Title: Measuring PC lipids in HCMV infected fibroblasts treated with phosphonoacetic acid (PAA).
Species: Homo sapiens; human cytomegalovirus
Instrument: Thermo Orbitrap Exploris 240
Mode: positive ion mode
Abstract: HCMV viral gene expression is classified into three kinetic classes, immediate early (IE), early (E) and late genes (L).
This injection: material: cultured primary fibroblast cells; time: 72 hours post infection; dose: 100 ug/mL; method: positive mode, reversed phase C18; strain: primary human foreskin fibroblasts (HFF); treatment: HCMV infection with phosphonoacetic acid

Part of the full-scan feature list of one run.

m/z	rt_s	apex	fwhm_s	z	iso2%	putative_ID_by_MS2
776.728	732	1.6e6	6	1	15
748.697	732	1.1e6	6	1	-
697.589	732	9.5e5	7	1	9
850.786	733	2.0e7	7	1	17
934.879	733	7.9e6	7	1	24
920.863	733	5.4e6	7	1	22
892.833	733	5.2e6	6	1	-
906.848	733	3.1e6	7	1	-
855.741	733	3.0e6	6	1	18
871.715	733	1.1e6	6	1	18
1267.203	734	3.2e6	4	1	50
647.574	734	2.1e6	6	1	-
1272.158	734	2.0e6	4	1	55
684.665	734	1.7e6	5	1	-
642.618	734	1.2e6	5	1	-
1250.176	734	1.0e6	4	-	-
726.708	734	9.1e5	10	1	-
718.650	735	6.3e6	5	1	13	CE 22:4, C49H80O2 [M+NH4]+
723.605	735	1.2e6	5	1	-
760.696	735	1.1e6	6	1	-
492.405	735	2.7e7	855	-	-	C30H54NO4+
479.392	735	8.4e6	652	1	-
1298.173	735	1.4e6	6	1	48
1293.219	736	2.9e6	5	1	53
876.801	737	3.3e7	6	1	21	TG 52:2, C55H102O6 [M+NH4]+
960.895	737	1.1e7	7	1	22
946.879	737	8.5e6	6	1	21
918.848	737	6.0e6	7	1	-
932.864	737	4.2e6	7	1	-
900.801	737	2.1e6	18	1	-
897.731	737	1.3e6	7	1	27
798.588	737	9.1e5	12	1	-
369.351	738	1.4e8	5	1	4
668.634	738	6.2e7	5	1	14
1319.234	738	3.2e7	5	1	53
478.389	738	2.6e7	651	-	-	C29H52NO4+
710.681	738	1.2e7	6	1	14
673.589	738	1.2e7	6	1	12
1324.189	738	9.0e6	5	1	52
752.728	738	7.0e6	7	1	14
724.696	738	6.2e6	7	1	-
1019.951	738	4.5e6	5	1	26
738.712	738	4.2e6	7	1	18
881.757	738	3.6e6	7	1	16	C55H102O6 [M+Na]+
689.563	738	2.8e6	6	1	17
926.817	738	2.4e6	12	1	-	TG 56:5, C59H104O6 [M+NH4]+
1302.208	738	2.1e6	5	1	48
386.378	738	1.7e6	5	1	-	C27H48N+
1974.787	738	1.5e6	5	1	107
1340.162	738	1.2e6	5	1	61
1064.870	738	1.1e6	7	1	-
1063.866	738	9.3e5	8	-	-
651.607	738	9.2e5	5	-	-
494.411	739	1.8e6	693	-	-
706.649	741	9.0e5	5	1	-	CE 21:3, C48H80O2 [M+NH4]+
902.817	742	1.1e7	9	1	23	TG 54:3, C57H104O6 [M+NH4]+
972.895	742	2.9e6	7	1	23
907.772	742	1.3e6	9	1	24
986.911	743	3.9e6	8	1	30
944.864	743	3.2e6	7	1	-
958.879	743	1.8e6	8	1	-
744.665	744	1.5e6	6	1	20	CE 24:5, C51H82O2 [M+NH4]+
864.802	745	1.2e6	7	1	18	TG 51:1, C54H102O6 [M+NH4]+
694.650	746	7.8e6	6	1	15	C47H84NO2+
736.696	746	3.2e6	6	1	-
778.743	746	2.2e6	7	1	26
699.605	746	2.0e6	6	1	14	C47H80O2 [M+Na]+
750.712	746	1.7e6	7	1	-
764.728	746	1.2e6	7	1	26
890.817	750	1.3e6	8	1	-	TG 53:2, C56H104O6 [M+NH4]+
852.801	753	3.7e6	6	1	22
894.848	753	1.4e6	5	1	25
928.832	754	1.7e6	17	1	-	TG 56:4, C59H106O6 [M+NH4]+
936.894	754	1.7e6	7	1	21
922.876	754	1.0e6	10	1	23
804.759	755	1.2e6	5	1	18
720.665	756	3.7e6	5	1	14	CE 22:3, C49H82O2 [M+NH4]+
762.712	756	1.7e6	6	1	17
776.728	756	9.2e5	6	1	-
878.817	758	1.1e7	6	1	20	TG 52:1, C55H104O6 [M+NH4]+
962.910	758	4.8e6	7	1	25
920.864	758	4.0e6	6	1	-
948.894	758	2.8e6	7	1	21
934.879	758	2.6e6	6	1	-
883.772	758	1.3e6	5	1	18	C55H104O6 [M+Na]+
954.848	761	1.0e6	10	1	33	TG 58:5, C61H108O6 [M+NH4]+
904.833	762	1.1e7	6	1	23	TG 54:2, C57H106O6 [M+NH4]+
988.926	762	4.8e6	7	1	22
946.879	762	3.1e6	7	1	-
974.911	762	2.8e6	7	1	22
960.895	762	2.0e6	7	1	-
746.681	762	1.6e6	7	1	15	CE 24:4, C51H84O2 [M+NH4]+
675.605	763	1.4e6	6	1	12
909.787	763	1.3e6	7	1	30	C57H106NaO6+
1323.265	763	1.3e6	4	1	49
712.696	763	1.2e6	6	1	17
754.743	763	9.8e5	6	1	-
369.352	765	1.1e7	8	1	4	C27H45+
1014.942	766	1.0e6	9	1	-
696.665	767	6.0e6	5	1	15
738.712	767	3.2e6	6	1	-
930.848	767	2.4e6	8	1	27
701.621	767	2.4e6	6	1	14
780.759	767	2.4e6	5	1	18
752.728	767	1.6e6	6	1	-
766.744	767	1.4e6	5	1	16
1375.296	767	9.8e5	5	1	51
972.895	767	8.9e5	10	1	-
772.696	770	1.3e6	6	1	18
722.681	774	1.6e6	6	1	18	CE 22:2, C49H84O2 [M+NH4]+
880.833	778	1.6e6	6	1	20	TG 52:0, C55H106O6 [M+NH4]+
906.848	783	3.7e6	6	1	21	TG 54:1, C57H108O6 [M+NH4]+
748.697	783	3.5e6	6	1	13	CE 24:3, C51H86O2 [M+NH4]+
990.942	783	1.5e6	6	1	30
948.895	783	1.5e6	6	1	-
790.743	783	1.3e6	6	1	-
832.790	783	1.1e6	6	1	16
976.926	783	1.0e6	6	1	22
962.910	783	9.2e5	6	1	-
932.864	786	2.2e6	7	1	24	TG 56:2, C59H110O6 [M+NH4]+
1016.957	786	1.0e6	7	1	27
774.712	790	1.6e6	6	1	18
958.879	791	1.0e6	9	1	26	TG 58:3, C61H112O6 [M+NH4]+
369.352	794	2.9e6	7	1	4	C27H45+
724.696	794	2.1e6	6	1	16	CE 22:1, C49H86O2 [M+NH4]+
766.743	794	1.2e6	6	1	18
808.790	794	1.1e6	5	1	15
729.652	794	9.9e5	5	1	-
750.712	801	1.6e6	7	1	16
934.879	805	1.1e6	7	1	24	TG 56:1, C59H112O6 [M+NH4]+
776.728	809	3.0e6	6	1	18
960.895	809	1.8e6	7	1	25	TG 58:2, C61H114O6 [M+NH4]+
818.775	809	1.1e6	6	1	-
1044.989	809	8.7e5	7	1	28
986.911	813	1.2e6	7	1	26	TG 60:3, C63H116O6 [M+NH4]+
794.775	820	2.9e6	6	1	19
757.683	820	1.9e6	6	1	19
822.806	820	1.3e6	5	1	19
369.352	821	6.0e6	6	1	5	C27H45+
752.728	821	5.7e6	6	1	17	C51H94NO2+
836.822	821	2.2e6	6	1	20
808.790	821	1.5e6	6	1	17
778.743	826	1.9e6	6	1	18
820.790	826	9.6e5	6	1	-
962.911	828	1.4e6	8	1	22	TG 58:1, C61H116O6 [M+NH4]+
988.926	831	2.1e6	7	1	26	TG 60:2, C63H118O6 [M+NH4]+
1073.020	831	9.9e5	7	1	34
1030.973	831	8.8e5	7	1	-
1014.942	835	9.8e5	7	1	34	TG 62:3, C65H120O6 [M+NH4]+
369.352	846	6.8e6	6	1	4	C27H45+
780.759	846	6.5e6	6	1	17
822.806	846	3.5e6	6	1	20
864.853	846	2.3e6	6	1	19
785.714	846	1.7e6	6	1	16
836.822	846	1.6e6	6	1	-
850.837	846	1.3e6	6	1	24
990.942	850	1.4e6	7	1	23	TG 60:1, C63H120O6 [M+NH4]+
1016.958	852	1.3e6	7	1	31	TG 62:2, C65H122O6 [M+NH4]+
369.352	869	2.7e6	6	1	3
808.791	870	1.3e6	6	1	17
256.184	1311	2.8e6	770	-	-
209.201	1311	1.8e6	751	-	-
296.215	1311	1.2e6	588	-	-	C16H30N3S+
564.359	1312	8.7e5	5	1	-	C24H54NO13+
413.266	1320	5.9e6	21	1	4
429.240	1327	1.9e6	19	1	8
576.417	1609	8.7e5	12	1	-
256.263	1619	2.2e7	19	1	1
284.295	1635	1.7e7	14	1	2
338.342	1644	5.7e6	14	1	-
480.395	1647	3.3e6	14	-	-
820.520	1647	1.6e6	12	-	-
279.159	1648	8.8e6	14	1	-
798.588	1648	6.9e6	12	-	-
494.411	1648	3.7e6	16	1	-
261.148	1648	1.3e6	13	-	-
436.325	1648	1.2e6	14	-	-
800.594	1648	1.2e6	12	-	-
414.270	1649	6.8e6	20	1	-
452.364	1649	2.1e6	18	-	-
429.240	1650	7.7e6	17	1	10
391.284	1651	1.6e8	13	1	4
803.543	1651	2.7e7	12	1	17
492.404	1652	6.6e7	17	1	-
478.389	1652	5.4e7	16	1	-	C29H52NO4+
450.358	1652	4.1e7	18	1	-	C27H48NO4+
464.373	1652	2.7e7	17	1	6	C28H50NO4+
413.266	1652	2.5e7	20	-	-
435.322	1652	3.6e6	16	-	-
799.591	1652	3.5e6	12	-	-
371.316	1652	2.7e6	12	1	-	Di(2-ethylhexyl) adipate, C22H42O4 [M+H]+
819.517	1652	2.5e6	13	-	-
209.201	1652	9.4e5	74	-	-
506.384	1653	1.5e6	19	1	-
256.184	1654	1.4e6	81	-	-
590.433	1658	1.9e6	9	1	9
576.417	1658	1.3e6	10	1	-
489.313	1658	1.1e6	10	1	-	C29H46O4P+
366.373	1663	4.0e6	10	1	4
